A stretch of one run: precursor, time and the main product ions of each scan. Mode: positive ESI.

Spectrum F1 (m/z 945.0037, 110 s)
strong (>30%): 295.9394 350.1352 622.5688 807.5500 818.8719 932.9766 940.5600

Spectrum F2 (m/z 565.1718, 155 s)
strong (>30%): 136.0610 332.0732
medium (5-30%): 119.0392 137.0640 216.0871 293.8821 316.1577 328.0655 344.8415 352.9824 357.3292 380.8941 388.3213 410.0975 412.0989 415.8728 424.9436 430.8304 449.3368 453.3915 459.3648 481.1488 499.8982 507.0025 516.0631
weak (<5%): 110.0712 361.3053

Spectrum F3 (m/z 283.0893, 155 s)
strong (>30%): 136.0612
medium (5-30%): 119.0367 137.0631
weak (<5%): 111.0947 133.1025 135.1186 152.0724 152.9400 194.9424 195.9189 195.9802 209.0486 224.1836 230.9564 233.8142 233.9512 237.1338 244.9382 247.9750 260.9614 262.0524 264.9048

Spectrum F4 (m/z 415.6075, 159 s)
strong (>30%): 112.0494 136.0630 137.0637 332.0738
medium (5-30%): 112.0722 128.0699 129.0967 151.1144 160.9500 192.0828 199.0906 216.0843 257.1786 263.0810 263.1297 275.1338 277.0948 290.0568 291.8695 315.0373 346.3587 352.9229 360.1793 363.1882 363.4461 371.7066 405.7127 411.7640

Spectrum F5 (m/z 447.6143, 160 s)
strong (>30%): 136.0608
medium (5-30%): 110.0672 119.0394 126.0913 129.0674 137.0667 141.0897 152.0583 199.0767 203.1436 216.0880 234.0953 254.1653 267.1449 292.7136 296.9063 319.6534 332.0721 336.9057 336.9933 355.0687 359.8548 374.8829 379.8856 394.0332 395.8763 410.8804 423.1698

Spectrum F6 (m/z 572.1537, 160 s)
strong (>30%): 152.0560
medium (5-30%): 101.0701 110.0672 112.0471 135.0280 136.0578 153.0587 168.0611 226.9097 244.0951 298.0596 323.0640 327.8354 332.0794 333.1029 344.9382 400.2399 405.0920 423.2354 425.8556 440.8355 442.0146 471.9482 482.2940 486.9072 499.0273 503.7866

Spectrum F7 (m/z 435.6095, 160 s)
strong (>30%): 110.0359 112.0505 136.0632 152.0557 226.1609
medium (5-30%): 104.1057 119.0350 124.0215 135.0313 137.0718 155.0418 184.0684 187.1229 192.0744 200.0213 216.0839 277.0585 285.1666 315.3484 322.3704 331.9923 332.0690 333.0738 336.0587 365.8939 397.0135 407.2137 409.1597

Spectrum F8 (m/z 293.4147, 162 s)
strong (>30%): 136.0611
medium (5-30%): 95.0211 112.0503 112.0829 115.0798 115.9589 119.0415 129.1025 136.0844 137.0564 144.0936 153.0608 161.1421 177.0640 178.9598 183.1290 184.9189 202.9139 203.9755 216.0788 218.1435 222.0170 229.9537 247.9690 249.9599 265.9817 266.1375 276.8896

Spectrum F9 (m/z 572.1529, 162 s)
strong (>30%): 152.0565
medium (5-30%): 55.0016 110.0338 110.0672 111.0361 112.0498 127.0451 135.0290 136.0613 143.0800 145.0603 153.0600 171.1166 183.0186 207.0748 214.1439 216.0820 243.0950 271.1378 388.4554 398.8318 419.8195 423.0266 449.6667 451.0520 484.2497 515.9556 545.2784

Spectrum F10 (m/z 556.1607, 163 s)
strong (>30%): 136.0611
medium (5-30%): 121.0322 137.0624 174.0368 198.1286 207.0738 225.0949 230.1527 242.1122 281.1912 327.0897 330.0319 338.9065 374.4089 375.9045 396.1493 403.8470 425.0769 425.1205 426.8703 428.1706 439.8538 452.8624 461.6843 502.8353 513.7560 539.7433 539.9375

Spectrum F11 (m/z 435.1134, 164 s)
strong (>30%): 136.0614
medium (5-30%): 113.0583 127.0490 137.0621 161.0605 184.0742 216.0891 217.0935 265.1544 276.8861 287.1729 299.0600 332.0723
weak (<5%): 104.1100 112.0494 115.0562 132.1043 149.0591 157.0529 163.0651 179.0502 213.1663 295.1495 307.9284 362.9528 380.0211 404.2509 420.1292

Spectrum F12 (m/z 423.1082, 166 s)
strong (>30%): 112.0512 136.0610 216.0899 332.0739
medium (5-30%): 104.1077 113.0478 121.0585 127.0514 129.0990 132.1011 137.0652 142.9776 161.0579 193.0798 250.1328 264.1121 280.9443 290.0588 309.0575 323.9086 339.3684 357.3184 360.2021 383.7274 386.1757 388.0865 396.7675 402.9597

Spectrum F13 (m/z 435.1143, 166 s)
strong (>30%): 136.0621 216.0903
medium (5-30%): 104.1077 107.0502 112.0495 120.0424 120.0817 127.0428 134.9989 152.0576 154.1015 191.0801 193.0134 201.0866 244.1883 258.0219 258.1018 267.0862 284.9346 297.8568 326.0792 332.0756 357.1867 368.1699 380.1919 410.3479 413.1424 425.0714

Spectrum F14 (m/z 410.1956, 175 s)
strong (>30%): 184.0722
medium (5-30%): 110.0716 119.0504 124.9967 126.1004 129.1024 136.0719 139.0831 167.1183 180.1013 183.1266 185.0699 186.1204 197.1246 205.0288 224.0680 235.1020 237.9410 241.0022 268.1447 278.1432 284.0825 310.9257 314.8613 352.8751 366.1571 377.2646 391.3047

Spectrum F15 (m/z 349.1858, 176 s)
strong (>30%): 349.1847
medium (5-30%): 105.0704 133.0751 136.0740 138.1293 142.0321 150.0838 158.0572 162.1035 168.0611 171.0463 178.9358 185.0434 185.0759 197.9915 207.1484 212.1507 214.1060 219.0438 224.1213 226.1519 229.1184 266.8554 271.0821 285.8929 295.0471 314.1162 330.8981

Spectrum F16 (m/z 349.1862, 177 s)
strong (>30%): 349.1837
medium (5-30%): 102.0547 129.1042 138.0145 138.0870 142.1055 149.0153 164.0500 165.0993 175.9743 177.1034 184.0726 185.0757 195.0535 210.0800 220.9031 237.9496 251.9299 257.9641 258.1367 267.9062 280.1541 285.1695 288.8783 300.0794 307.1465 329.1190 343.2506

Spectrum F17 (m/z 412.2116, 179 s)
strong (>30%): 184.0721
medium (5-30%): 102.0508 109.1013 110.0734 116.0695 118.0642 124.9986 125.1343 152.0578 154.0891 165.0764 166.0598 185.0768 186.0816 189.0224 195.0565 251.0559 272.1315 272.8345 290.1721 292.9280 304.1163 304.1927 318.1393 332.8718 359.2508 368.9072 394.1910

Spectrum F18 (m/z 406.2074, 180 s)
strong (>30%): 404.2258
medium (5-30%): 104.1043 104.1213 110.0692 118.0648 132.0974 160.0754 170.0602 180.0741 182.0961 221.0806 238.1185 239.0868 255.0509 255.8747 257.0905 269.1063 277.1311 284.0985 296.1211 304.8801 305.1582 336.9162 349.1568 375.2293 387.1811 401.6899 404.1570

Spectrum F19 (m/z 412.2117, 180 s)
strong (>30%): 184.0723
medium (5-30%): 107.0826 109.1025 130.0822 136.0762 165.0507 165.0840 185.0726 186.0761 195.0341 213.1081 229.1302 251.0431 268.1375 282.1763 283.1165 291.9340 298.8809 300.0725 307.8933 308.1727 313.9113 323.8582 341.2377 343.1548 363.2032 369.7292 373.0851

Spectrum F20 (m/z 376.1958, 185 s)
strong (>30%): 104.0529 126.0511 141.0448 159.0922 184.9595 186.0546 201.0754 227.1046 229.0642 231.0716 243.0871 244.1026 244.9447 260.1907 262.1559 266.9725 269.1948 271.1411 283.7870 293.1938 298.9226 307.9251 308.6729 312.9097 334.1207 334.1461 348.1093 357.2546

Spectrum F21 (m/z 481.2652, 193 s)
strong (>30%): 481.2601
medium (5-30%): 110.0755 120.0763 129.1045 136.0743 179.1168 193.0797 226.1547 231.1562 242.1555 254.1568 258.9188 264.0570 272.1150 275.0281 285.3344 292.9518 293.0369 294.1281 299.1495 305.3809 323.1568 327.0177 328.1559 382.7261 386.1990 415.2444 469.2582

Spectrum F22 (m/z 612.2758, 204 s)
strong (>30%): 120.0799 183.1478 184.0782 189.0663 193.1019 202.0812 205.0842 211.1489 249.1658 251.1663 255.1116 264.9828 278.1461 363.1581 363.4312 390.7375 416.6611 418.8699 443.6646 499.2762 507.4515 510.1674 513.2061 521.1898 525.7476 529.1436 553.2211 597.2352

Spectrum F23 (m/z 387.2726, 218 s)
strong (>30%): 205.1311
medium (5-30%): 178.1202 206.1324
weak (<5%): 136.9158 155.0816 163.0095 164.9182 178.1489 196.1311 201.1264 203.1466 205.1712 222.9463 223.0741 223.1530 233.9030 243.0952 251.0752 252.1011 267.0476 270.8596 270.9841 310.1155 310.9151 312.1863 316.9695 370.8905 379.1765

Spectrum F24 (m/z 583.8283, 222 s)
strong (>30%): 583.8288
medium (5-30%): 104.0550 116.0715 173.1169 245.1130 300.1282 307.1539 398.1366 417.6653 419.1919 421.4441 425.7161 433.9463 441.0237 450.9252 453.7357 455.2589 456.0065 483.7984 484.4644 484.6571 485.8803 488.2828 489.2639 491.7631 523.6190 524.1565 578.1216

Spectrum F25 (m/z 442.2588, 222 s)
strong (>30%): 104.1085 184.0730
medium (5-30%): 105.0317 117.0717 123.0748 124.9987 130.0983 147.1169 149.1286 165.1303 169.0429 185.0757 187.1121 204.1177 229.1004 257.0990 259.1983 260.1972 265.0705 312.0001 322.9711 331.0648 332.2282 339.2000 354.8776 359.1304 364.8326 366.1948

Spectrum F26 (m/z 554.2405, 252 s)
strong (>30%): 231.1736 277.1790 351.2171
medium (5-30%): 119.0829 125.0589 137.0602 137.1302 139.0760 149.1298 153.0905 173.0210 179.1064 193.1271 203.1750 219.1059 249.1867 250.1846 253.9086 260.0675 278.1816 297.1193 352.2199 358.2902 369.2242 388.4165 457.3295 466.2805 494.2292

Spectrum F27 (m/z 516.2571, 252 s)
strong (>30%): 516.2533
medium (5-30%): 105.0624 113.0035 128.0409 129.0676 141.0497 147.0881 152.1145 162.1214 173.0749 185.1005 201.0587 202.0625 214.0829 248.0947 267.9394 272.1254 277.1350 332.9507 344.8425 345.8891 349.0758 351.0493 400.8577 405.1525 418.6912 455.3144 500.2289

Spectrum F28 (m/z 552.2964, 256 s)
strong (>30%): 184.0741
medium (5-30%): 104.1096 127.0314 157.0976 176.9709 183.0964 184.1076 185.0702 186.0798 203.1035 227.0382 239.0806 241.9169 264.1570 300.1069 307.9106 331.4009 357.9502 363.1878 364.4101 391.3547 391.8824 398.0008 407.0603 425.4894 505.3145 534.2838 535.2350

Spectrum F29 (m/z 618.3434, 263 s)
strong (>30%): 184.0727
medium (5-30%): 125.0053 161.0258 180.0823 181.1200 185.0785 243.1476 271.1186 281.1712 293.1017 350.8884 367.1849 368.1126 381.2287 410.2229 411.0537 419.2772 421.1905 422.1911 429.2297 441.8303 452.8117 471.7923 474.8144 488.8411 490.4000 504.8008 535.1114

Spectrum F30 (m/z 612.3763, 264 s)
strong (>30%): 104.1079 612.3706
medium (5-30%): 105.1092 132.1011 158.0898 165.0894 260.0688 311.1711 324.9053 339.1744 340.1647 349.1487 353.1888 402.8481 406.8524 424.9281 428.1052 441.3539 453.2187 456.2658 461.0820 468.8708 472.0089 516.2134 527.2502 592.3965 594.3537 610.3380

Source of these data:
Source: Acropora yongei
Instrument: maXis
Study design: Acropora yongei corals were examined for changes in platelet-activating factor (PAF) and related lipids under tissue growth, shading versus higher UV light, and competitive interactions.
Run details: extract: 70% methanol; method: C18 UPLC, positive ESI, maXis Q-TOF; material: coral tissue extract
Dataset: Coral response to environmental and endogenous stimuli
